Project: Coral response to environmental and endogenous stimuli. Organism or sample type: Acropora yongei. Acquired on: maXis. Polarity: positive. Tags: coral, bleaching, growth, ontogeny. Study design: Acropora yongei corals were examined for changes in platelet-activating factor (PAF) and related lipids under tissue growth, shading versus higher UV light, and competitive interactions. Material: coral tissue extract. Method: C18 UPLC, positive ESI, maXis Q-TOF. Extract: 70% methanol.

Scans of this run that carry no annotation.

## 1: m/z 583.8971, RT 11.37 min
VS (over 60%): 226.9508. M (5 to 25%): 107.9656; 158.9606; 159.9669; 175.0282; 200.9545; 216.9231; 227.9610; 243.9395; 276.1796; 312.9695; 329.2228; 339.1336; 420.1493; 434.8992; 502.8403; 581.4913; 583.8981.

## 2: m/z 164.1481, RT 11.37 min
VS (over 60%): 135.1028. S (25 to 60%): 134.0951; 149.1177. M (5 to 25%): 93.0573; 108.0753; 118.0528; 118.0679; 120.0799; 121.0866; 123.0631; 130.0637; 132.0833; 136.1040; 148.1105; 150.1198. W (up to 5%): 116.0546; 120.8784; 146.0950.

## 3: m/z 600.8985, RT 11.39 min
VS (over 60%): 226.9512. S (25 to 60%): 158.9650; 200.9504; 362.9222. M (5 to 25%): 107.9636; 144.9258; 160.9703; 175.0362; 190.9238; 192.9199; 195.1043; 217.1079; 227.9554; 265.9669; 283.2592; 326.9087; 407.2211; 432.9235.

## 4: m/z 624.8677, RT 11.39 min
VS (over 60%): 216.9201; 226.9518. S (25 to 60%): 227.9460. M (5 to 25%): 123.0433; 128.9516; 132.9839; 148.9351; 158.9648; 170.0511; 200.0275; 200.9483; 217.9353; 223.0866; 243.9471; 270.9722; 354.8927; 434.8761; 598.8380.

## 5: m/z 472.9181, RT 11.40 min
VS (over 60%): 200.9512. S (25 to 60%): 226.9534; 265.9669. M (5 to 25%): 129.9843; 132.9852; 135.0009; 220.0680; 235.1321; 249.1532; 268.9352; 270.9821; 300.1129; 336.9210; 338.1111; 445.3766; 470.7947; 471.2094; 471.3610.

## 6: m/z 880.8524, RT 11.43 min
VS (over 60%): 226.9467. S (25 to 60%): 158.9635; 294.9370; 430.9123; 472.9026; 540.8972; 605.9140; 608.8830; 676.8546. M (5 to 25%): 242.9241; 379.9129; 447.9221; 498.8862; 563.1492; 566.8901; 634.8816; 646.9052; 744.8442.

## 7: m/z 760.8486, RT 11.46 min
VS (over 60%): 226.9501. S (25 to 60%): 336.9257; 352.8971; 420.8911; 421.8965; 430.9106. M (5 to 25%): 107.9662; 158.9645; 268.9462; 285.9297; 286.9024; 311.9298; 382.8948; 402.2664; 404.9213; 469.9164; 488.8571; 598.8293.

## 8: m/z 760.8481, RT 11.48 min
VS (over 60%): 226.9510. S (25 to 60%): 336.9279; 420.8914; 430.9106. M (5 to 25%): 202.0518; 216.9325; 227.9609; 291.9615; 294.9368; 302.2073; 352.9008; 353.9194; 362.9229; 366.9120; 421.8922; 677.8933; 680.3049; 683.8289.

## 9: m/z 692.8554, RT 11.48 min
VS (over 60%): 216.9280; 226.9501. S (25 to 60%): 158.9620; 362.9300. M (5 to 25%): 129.9903; 230.9831; 243.9390; 284.9111; 294.9438; 309.2853; 336.9289; 352.8997; 353.9127; 434.8867; 471.9464; 502.8788; 550.3966; 556.8775.

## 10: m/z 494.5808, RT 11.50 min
VS (over 60%): 121.1047; 179.0651; 200.1697; 224.1387; 224.9349; 226.9465; 254.9081; 273.9010; 330.8920; 335.1302; 351.2031; 406.3770; 409.7983; 437.2313; 491.3122; 492.5569. S (25 to 60%): 240.0602; 359.2600.

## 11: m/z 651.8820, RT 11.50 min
VS (over 60%): 226.9527. M (5 to 25%): 132.9815; 146.9970; 159.9686; 177.0522; 242.9220; 243.9422; 247.0796; 265.9785; 284.9105; 315.1514; 382.2962; 411.2782; 430.9219; 495.3966; 532.8810; 537.0607; 620.4080.

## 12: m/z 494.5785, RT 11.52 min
VS (over 60%): 135.0573; 135.1151; 137.0513; 164.0794; 165.0956; 175.9522; 179.1050; 226.9541; 238.1092; 263.1750; 270.3160; 290.1557; 382.2961; 384.1778; 385.1927; 427.3460; 436.2372; 492.5612.

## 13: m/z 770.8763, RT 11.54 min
VS (over 60%): 226.9505. S (25 to 60%): 362.9251; 430.9113. M (5 to 25%): 158.9630; 227.9550; 263.1289; 265.9579; 294.9385; 498.8898; 498.9803; 566.8759; 702.8646. W (up to 5%): 168.1133; 254.9389; 295.9394; 347.2817; 517.4414; 536.3393.

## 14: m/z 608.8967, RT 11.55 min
VS (over 60%): 200.9521. S (25 to 60%): 226.9514. M (5 to 25%): 129.9847; 132.9855; 135.0061; 158.9653; 193.0837; 226.7615; 271.0648; 335.0597; 336.9275; 336.9713; 362.9383; 375.9272; 395.2356; 402.9725; 551.4651; 605.3738.

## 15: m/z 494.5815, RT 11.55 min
VS (over 60%): 158.9652; 226.9548. S (25 to 60%): 201.9552; 235.1419; 239.1259; 333.2371; 337.1649; 350.2625; 357.1414; 358.1392; 378.9207; 379.1764; 394.2866; 416.4142; 435.2095; 448.2383; 475.2456; 492.7626.

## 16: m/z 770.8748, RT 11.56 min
VS (over 60%): 226.9494. S (25 to 60%): 362.9226; 430.9134. M (5 to 25%): 158.9613; 178.1015; 227.9534; 294.9356; 363.9298; 431.9191; 432.9175; 498.8965. W (up to 5%): 190.9957; 268.9323; 284.9135; 437.1500; 560.9407; 570.8616; 634.8671.

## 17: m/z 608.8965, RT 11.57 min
VS (over 60%): 200.9511; 336.9252. S (25 to 60%): 226.9490. M (5 to 25%): 251.1265; 268.9387; 270.9767; 317.1809; 362.9293; 437.1666; 449.2285; 472.9047; 498.8785; 543.3254; 556.8145; 582.8563; 606.4042; 607.3333; 607.3725.

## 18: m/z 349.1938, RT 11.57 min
VS (over 60%): 168.9734; 211.1385; 216.0393; 235.1263; 240.0528; 277.1435; 293.1235; 347.1515. S (25 to 60%): 293.2065; 335.1649.

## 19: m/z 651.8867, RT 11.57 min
VS (over 60%): 226.9482. S (25 to 60%): 107.9679; 362.9379. M (5 to 25%): 200.9567; 235.1294; 243.9399; 294.9329; 308.8854; 311.9218; 312.9384; 369.2360; 378.9048; 447.8966; 472.9055; 489.8858; 515.7762; 516.2916; 649.9250.

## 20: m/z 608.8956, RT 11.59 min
VS (over 60%): 200.9519. S (25 to 60%): 336.9303. M (5 to 25%): 158.9674; 161.0239; 174.9552; 226.9465; 265.9643; 268.9393; 268.9720; 270.9994; 279.2285; 291.2234; 333.2735; 362.9195; 399.2022; 522.3470; 560.8426; 606.2411.

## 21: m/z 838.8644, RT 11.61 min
VS (over 60%): 226.9519; 362.9265; 430.9124. M (5 to 25%): 158.9619; 228.9644; 236.2458; 294.9390; 295.9384; 363.9299; 377.3084; 383.0202; 385.1772; 427.1199; 434.8888; 447.1326; 498.9064; 566.8874; 773.8351.

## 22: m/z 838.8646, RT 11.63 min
VS (over 60%): 226.9519; 430.9150. S (25 to 60%): 362.9268; 498.9038; 566.8950. M (5 to 25%): 158.9644; 197.9714; 216.9251; 221.1902; 226.9966; 294.9405; 431.9150; 432.9357; 446.8979; 464.8800; 499.9083; 634.8890; 771.8726.

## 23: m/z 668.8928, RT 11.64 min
VS (over 60%): 226.9542. S (25 to 60%): 362.9280; 430.9154; 498.8942; 634.8667. M (5 to 25%): 266.9666; 308.2164; 350.8720; 365.9457; 385.2366; 394.8921; 404.9179; 438.8817; 464.8849; 509.9568; 519.8557; 570.8876; 647.7802.

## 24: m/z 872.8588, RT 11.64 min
VS (over 60%): 226.9537. S (25 to 60%): 362.9322; 430.9072. M (5 to 25%): 158.9622; 270.9761; 281.9035; 294.9423; 336.9294; 399.2043; 425.2104; 432.9109; 449.0841; 545.9813; 567.0084; 668.8189; 736.9185; 770.8483; 838.8674.

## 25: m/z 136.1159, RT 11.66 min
VS (over 60%): 121.0887. S (25 to 60%): 106.0649; 120.0799. M (5 to 25%): 90.0475; 104.0486; 107.0693; 118.0636; 119.0692; 122.0887; 134.0951. W (up to 5%): 89.0381; 91.0509; 93.0581; 94.0649; 96.0947; 105.0608; 108.0721; 132.0847.

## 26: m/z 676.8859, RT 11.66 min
VS (over 60%): 336.9290; 404.9161. S (25 to 60%): 158.9619; 200.9516; 226.9447; 265.9659; 270.9784; 472.9086; 540.8876. M (5 to 25%): 137.0050; 242.9245; 268.9668; 337.9639; 362.9126; 406.9435; 447.9165; 469.9484; 563.8376.

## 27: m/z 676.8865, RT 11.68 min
VS (over 60%): 336.9284; 404.9169. S (25 to 60%): 265.9626; 406.9113; 472.9009. M (5 to 25%): 129.9853; 132.9656; 200.9521; 226.9512; 242.9275; 243.9491; 269.9435; 270.9766; 283.0506; 362.9276; 405.9169; 430.9252; 469.9226.

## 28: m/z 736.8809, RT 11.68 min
VS (over 60%): 226.9529. S (25 to 60%): 158.9636; 294.9446; 362.9314; 431.9193. M (5 to 25%): 243.9538; 270.9745; 366.9055; 404.9145; 430.9100; 448.9446; 494.5838; 532.8495; 536.9691; 566.8911; 634.8677; 702.8837; 733.6423.

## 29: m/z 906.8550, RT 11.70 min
VS (over 60%): 226.9497; 430.9111. S (25 to 60%): 362.9262; 498.8993; 566.8940. M (5 to 25%): 158.9633; 200.9587; 227.9567; 294.9379; 354.8937; 363.9339; 404.9057; 502.8437; 504.8718; 560.8489; 567.8909; 635.8697; 664.8171.

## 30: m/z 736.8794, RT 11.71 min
VS (over 60%): 226.9534. S (25 to 60%): 200.9535; 362.9251; 430.9131. M (5 to 25%): 175.0347; 235.1274; 331.2177; 357.2408; 381.2927; 401.9388; 421.2297; 431.3583; 436.8399; 498.8966; 566.8901; 567.8792; 599.8357; 634.8702.

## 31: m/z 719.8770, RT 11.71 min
VS (over 60%): 226.9525. S (25 to 60%): 243.9494. M (5 to 25%): 129.9877; 158.9621; 200.9485; 242.9283; 294.9365; 311.0065; 311.1364; 311.9278; 403.3374; 451.1265; 504.3353; 559.1346; 570.8425; 608.8868; 703.6274; 716.6206.

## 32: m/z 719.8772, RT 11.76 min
VS (over 60%): 226.9500. S (25 to 60%): 242.9244; 469.9340; 472.9060. M (5 to 25%): 129.0872; 158.9637; 244.1552; 248.1706; 294.9338; 311.9222; 352.9069; 404.9909; 438.1772; 470.9281; 556.8412; 567.9205; 652.5490; 681.4744.

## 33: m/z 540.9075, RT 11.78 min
VS (over 60%): 200.9493. S (25 to 60%): 158.9639. M (5 to 25%): 129.9893; 130.9873; 132.9879; 135.0014; 204.0650; 226.9469; 242.9233; 253.1057; 270.2693; 270.9785; 277.9928; 336.9313; 413.1800; 421.0897; 470.3905; 520.7200.

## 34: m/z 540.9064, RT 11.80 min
VS (over 60%): 200.9507. S (25 to 60%): 129.9900; 226.9515; 538.3942. M (5 to 25%): 135.0006; 135.0055; 158.9656; 161.0299; 197.9688; 201.9571; 236.1516; 239.9622; 242.9464; 243.9472; 265.9596; 336.9333; 356.8809; 495.2518.

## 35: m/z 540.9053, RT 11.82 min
VS (over 60%): 200.9527. S (25 to 60%): 129.9847. M (5 to 25%): 135.0126; 158.9615; 202.9855; 226.9510; 232.0632; 237.1078; 270.9889; 294.1339; 294.8579; 302.8499; 325.1447; 351.1936; 405.1839; 538.3404; 539.2527; 539.3568.

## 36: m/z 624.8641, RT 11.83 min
VS (over 60%): 226.9511. S (25 to 60%): 158.9643; 200.9556; 216.9235. M (5 to 25%): 134.9987; 140.9549; 217.9212; 218.9115; 265.9639; 287.0133; 294.9350; 326.2724; 354.9143; 362.9384; 366.9028; 413.2639; 478.8917; 621.5400.

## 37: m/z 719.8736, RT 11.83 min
VS (over 60%): 226.9527. S (25 to 60%): 158.9645. M (5 to 25%): 119.0041; 227.9553; 270.9735; 276.9396; 310.9452; 311.9242; 312.9523; 315.0400; 338.0894; 362.9274; 378.9116; 430.9107; 465.2239; 469.3022; 513.7619; 514.0371.

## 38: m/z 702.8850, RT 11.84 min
VS (over 60%): 226.9495. S (25 to 60%): 362.9228. M (5 to 25%): 158.9601; 294.9369; 326.8972; 363.9248; 430.9113. W (up to 5%): 277.1457; 294.9971; 295.9447; 296.9315; 347.8625; 390.6692; 408.9007; 467.9523; 498.9067; 530.4304; 700.6324.

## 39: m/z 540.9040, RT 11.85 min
VS (over 60%): 200.9492. S (25 to 60%): 129.9840; 201.9516; 226.9494; 265.9599. M (5 to 25%): 193.0799; 199.0263; 228.9563; 244.9734; 270.9699; 290.1328; 294.8502; 313.1274; 331.1859; 336.9247; 455.1940; 532.3343; 538.3845.

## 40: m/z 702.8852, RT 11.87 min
VS (over 60%): 226.9514. S (25 to 60%): 362.9265. M (5 to 25%): 158.9644; 200.9502; 227.9593; 294.9373; 363.9325; 391.3256; 430.9180; 431.9041. W (up to 5%): 378.9102; 420.8988; 434.8746; 472.8898; 475.8069; 498.9107; 634.8918; 701.2853.

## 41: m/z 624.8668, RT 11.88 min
VS (over 60%): 226.9529. S (25 to 60%): 158.9643; 216.9241. M (5 to 25%): 170.0832; 182.0897; 200.9486; 268.9564; 270.9739; 284.9080; 325.1678; 344.0489; 363.9259; 366.8932; 379.9026; 408.1961; 421.2378; 502.8696; 557.8271.

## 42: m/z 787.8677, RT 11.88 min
VS (over 60%): 226.9510. S (25 to 60%): 362.9256; 430.9211; 447.9002. M (5 to 25%): 106.9513; 158.9601; 179.1129; 228.9672; 242.9286; 243.9392; 263.2104; 310.9222; 322.9752; 375.9475; 378.9170; 379.9298; 466.2227; 486.2431.

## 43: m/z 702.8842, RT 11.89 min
VS (over 60%): 226.9516. S (25 to 60%): 362.9282. M (5 to 25%): 158.9630; 227.9543; 294.9373; 430.9149. W (up to 5%): 193.0403; 226.9993; 235.1673; 243.9424; 326.8967; 363.9258; 364.9294; 491.8861; 499.9076; 501.9075; 546.8505; 567.8657.

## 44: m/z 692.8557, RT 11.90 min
VS (over 60%): 226.9497. S (25 to 60%): 216.9201; 294.9402. M (5 to 25%): 200.9538; 244.9321; 336.9295; 352.8913; 353.8900; 362.9190; 406.9632; 420.8661; 421.9003; 430.9186; 434.8907; 472.8895; 540.8819; 566.9009; 689.5880.

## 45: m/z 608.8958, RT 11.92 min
VS (over 60%): 200.9516. M (5 to 25%): 164.0795; 174.9295; 202.9896; 218.9225; 226.9527; 242.9241; 264.1769; 265.9666; 283.2579; 294.9383; 304.9994; 336.9257; 338.9483; 397.2219; 401.9578; 443.9108; 445.8627.

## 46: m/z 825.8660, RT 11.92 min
VS (over 60%): 226.9513. M (5 to 25%): 135.0550; 266.1538; 327.1486; 362.9266; 472.8847; 555.0016; 556.8557; 566.8986; 608.8923; 623.9873; 625.8231; 690.3981; 692.8188; 700.9277; 722.7770; 760.8112; 774.8654.

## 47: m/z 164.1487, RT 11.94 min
VS (over 60%): 134.0968; 135.1043. S (25 to 60%): 120.0800. M (5 to 25%): 106.0654; 107.0733; 109.0759; 115.0546; 118.0670; 119.0728; 121.0826; 122.0971; 133.0714; 133.0946; 136.1073; 146.0965; 148.1127; 149.1195; 160.1121.

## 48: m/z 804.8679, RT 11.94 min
VS (over 60%): 226.9539. S (25 to 60%): 200.9491; 362.9275; 566.8858. M (5 to 25%): 120.9869; 129.9860; 135.0026; 228.9531; 310.9235; 324.9037; 357.0090; 394.7242; 404.9153; 406.9161; 430.9198; 482.1593; 498.9057; 634.9073.

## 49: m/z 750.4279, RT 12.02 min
VS (over 60%): 709.3747; 711.3799. S (25 to 60%): 226.9481; 710.3839. M (5 to 25%): 216.9170; 256.9852; 270.9850; 352.9030; 378.9075; 408.8770; 430.9235; 446.8892; 463.0107; 575.3977; 653.2760; 685.4301; 709.4643; 712.3769.

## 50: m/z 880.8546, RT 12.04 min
VS (over 60%): 217.1018. S (25 to 60%): 226.9484; 566.8748; 608.8741. M (5 to 25%): 215.0858; 218.0999; 220.0968; 313.0074; 430.9242; 539.9095; 540.8843; 605.8918; 609.8983; 669.5249; 674.8033; 770.8552; 815.9398; 878.4610.

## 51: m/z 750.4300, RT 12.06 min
VS (over 60%): 709.3799. S (25 to 60%): 685.4292; 710.3840; 711.3727. M (5 to 25%): 158.9617; 200.9490; 226.9553; 286.9052; 338.9643; 352.8961; 362.9291; 408.9742; 541.8782; 686.4383; 709.2513; 710.4514; 712.3871; 747.5445.

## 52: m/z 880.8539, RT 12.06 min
VS (over 60%): 217.1033. S (25 to 60%): 226.9507. M (5 to 25%): 158.9592; 215.0952; 215.1276; 216.9189; 218.1019; 243.9378; 498.9057; 540.8839; 566.8874; 567.8948; 608.8696; 609.8928; 676.8480; 744.8317; 770.7827; 783.8328.

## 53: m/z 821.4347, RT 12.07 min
VS (over 60%): 685.4320. S (25 to 60%): 226.9488. M (5 to 25%): 156.1331; 197.9781; 239.1283; 250.1469; 251.1330; 308.1439; 362.9326; 410.8477; 420.8825; 430.9175; 447.9001; 498.9192; 537.9014; 686.4415; 687.4329; 687.4703.

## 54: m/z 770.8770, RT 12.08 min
VS (over 60%): 226.9522. S (25 to 60%): 362.9274; 430.9159. M (5 to 25%): 158.9703; 279.1566; 291.2690; 294.9386; 364.9329; 369.8810; 431.9254; 432.9187; 498.9021; 566.9462; 640.8738; 701.4232; 742.8779. W (up to 5%): 206.8872; 501.1634.

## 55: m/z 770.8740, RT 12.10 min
VS (over 60%): 226.9502. S (25 to 60%): 362.9256; 430.9154. M (5 to 25%): 108.0830; 126.8904; 132.9880; 158.9623; 216.9212; 227.9516; 293.8721; 294.9370; 363.9315; 431.9112; 498.9050; 566.8953; 634.8760; 685.4430. W (up to 5%): 226.9116.

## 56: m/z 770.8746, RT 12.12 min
VS (over 60%): 226.9510. S (25 to 60%): 362.9238. M (5 to 25%): 158.9647; 294.9397; 363.9302; 430.9121; 431.9141; 435.3212; 498.8995; 566.8844; 570.8759. W (up to 5%): 227.9574; 288.9488; 364.9295; 365.9356; 396.2091; 502.8797; 604.0275.

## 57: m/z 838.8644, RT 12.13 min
VS (over 60%): 226.9509; 430.9110. S (25 to 60%): 173.0766; 362.9253; 498.8993. M (5 to 25%): 158.9621; 159.9694; 174.0786; 227.9538; 284.9069; 294.9385; 431.9221; 432.9069; 433.9189; 500.8576; 566.8901; 666.8531; 770.8525.

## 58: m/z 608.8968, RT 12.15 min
VS (over 60%): 200.9518. S (25 to 60%): 226.9489; 336.9278. M (5 to 25%): 90.9784; 129.9845; 158.9610; 202.9516; 232.9220; 265.9504; 266.9711; 267.2476; 270.9796; 294.9484; 355.9275; 362.9180; 489.2780; 582.8753; 606.3771.

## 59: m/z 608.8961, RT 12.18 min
VS (over 60%): 336.9281. S (25 to 60%): 200.9505; 226.9546; 265.9565. M (5 to 25%): 135.0014; 174.9394; 232.9377; 270.9792; 312.9813; 333.9533; 338.9178; 379.9250; 401.9586; 404.9137; 406.9765; 472.9103; 581.8441; 584.8338.

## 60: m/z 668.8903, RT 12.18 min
VS (over 60%): 226.9501; 430.9106. S (25 to 60%): 405.9185; 634.8575. M (5 to 25%): 61.9631; 135.0684; 180.0593; 268.9720; 271.1273; 291.1523; 294.9510; 326.9099; 336.9423; 394.8835; 431.9163; 442.8784; 514.9910; 568.8836.

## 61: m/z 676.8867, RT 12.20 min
VS (over 60%): 336.9294; 404.9165. S (25 to 60%): 158.9669; 200.9532; 226.9507; 362.9303; 401.9395; 472.9021. M (5 to 25%): 228.9533; 241.1201; 249.1590; 265.9645; 333.9595; 406.9620; 425.8641; 469.9413; 470.9251; 473.9098.

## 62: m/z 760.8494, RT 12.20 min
VS (over 60%): 216.9243; 226.9509. S (25 to 60%): 336.9449; 352.8988; 420.8851. M (5 to 25%): 158.9632; 218.9234; 227.9558; 228.9533; 242.9251; 294.9399; 362.9301; 404.9077; 472.9138; 485.8858; 559.4527; 708.8351; 757.7133.

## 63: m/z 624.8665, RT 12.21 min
VS (over 60%): 226.9509. M (5 to 25%): 135.0024; 158.9629; 200.9515; 216.9258; 217.9292; 218.9173; 235.1316; 281.0027; 285.9340; 294.9444; 299.9093; 336.9358; 340.9128; 364.9269; 366.9115; 376.9081; 554.2633.

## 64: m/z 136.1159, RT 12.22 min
VS (over 60%): 121.0885. S (25 to 60%): 106.0650; 120.0815; 134.0970. M (5 to 25%): 94.0674; 94.0998; 103.0589; 105.0509; 108.0801; 118.0635; 119.0718; 122.0925. W (up to 5%): 91.0533; 92.0530; 95.0908; 107.0713; 132.0785; 133.0875.

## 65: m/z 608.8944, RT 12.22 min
VS (over 60%): 200.9523. S (25 to 60%): 226.9549. M (5 to 25%): 133.0829; 135.0045; 158.9642; 201.9550; 203.1093; 265.9578; 268.9476; 270.9717; 271.9784; 336.9247; 362.9295; 378.9737; 403.1871; 430.9054; 479.1573; 606.4215.

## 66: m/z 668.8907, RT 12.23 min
VS (over 60%): 226.9525. S (25 to 60%): 158.9624; 362.9318; 502.8966. M (5 to 25%): 150.1315; 200.9736; 294.9388; 326.8868; 326.9109; 396.9256; 401.9349; 430.9091; 462.8831; 464.8977; 498.9024; 498.9374; 566.9027; 601.4768.

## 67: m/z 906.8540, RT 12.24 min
VS (over 60%): 430.9153. S (25 to 60%): 226.9516; 362.9277; 498.9024; 634.8782. M (5 to 25%): 92.9812; 158.9599; 362.9853; 431.9101; 437.1856; 499.9136; 565.6718; 566.8906; 570.8676; 647.5714; 702.8605; 707.8311; 770.8546.

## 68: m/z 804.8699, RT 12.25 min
VS (over 60%): 226.9520. S (25 to 60%): 430.9085; 530.8663. M (5 to 25%): 107.9643; 159.9706; 227.9597; 294.9430; 362.9258; 380.9511; 420.8859; 429.2903; 465.2225; 498.9201; 567.8845; 600.8359; 676.8380; 770.8473; 802.5507.

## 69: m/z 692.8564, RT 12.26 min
VS (over 60%): 226.9512. S (25 to 60%): 158.9620; 200.9532; 216.9256. M (5 to 25%): 54.0098; 218.9261; 285.0023; 285.9304; 336.9296; 342.8727; 352.9013; 353.1079; 362.9302; 383.0671; 404.9193; 430.9121; 559.3563; 567.2634.

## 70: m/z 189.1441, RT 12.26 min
VS (over 60%): 134.0950. S (25 to 60%): 149.1205; 173.1041. M (5 to 25%): 109.8643; 118.0617; 123.8573; 135.1030; 143.0801; 146.0785; 150.1214; 151.1392; 158.0943; 159.0955; 160.0980; 160.1082; 161.0894; 164.9952; 174.1110.

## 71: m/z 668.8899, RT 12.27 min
VS (over 60%): 226.9506. S (25 to 60%): 158.9631; 336.9361; 430.9102. M (5 to 25%): 200.9560; 294.9380; 326.9023; 351.0524; 362.9246; 380.9454; 395.3066; 396.8790; 416.8487; 462.8851; 532.8006; 566.8896; 602.8152; 641.1425.

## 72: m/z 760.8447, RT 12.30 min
VS (over 60%): 226.9505. S (25 to 60%): 200.9561; 216.9181; 420.8877. M (5 to 25%): 265.9587; 270.9729; 285.8281; 301.2178; 336.9230; 345.2012; 354.8896; 355.8828; 362.9229; 367.1397; 404.9066; 421.8696; 535.3209; 566.8105.

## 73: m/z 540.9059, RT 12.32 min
VS (over 60%): 200.9516. S (25 to 60%): 129.9864; 270.9742. M (5 to 25%): 134.9946; 137.9569; 183.0633; 197.9599; 249.1549; 269.0872; 283.2781; 299.3030; 309.6921; 336.9301; 398.8936; 404.9141; 471.2396; 476.3025; 539.3400.

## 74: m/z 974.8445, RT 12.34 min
VS (over 60%): 226.9516; 430.9147; 498.9023; 566.8841. S (25 to 60%): 362.9228; 431.9230; 634.8735; 702.8655. M (5 to 25%): 158.9626; 295.9435; 363.9600; 431.0026; 499.8867; 559.3413; 567.9057; 770.8322; 906.8441; 926.8179.
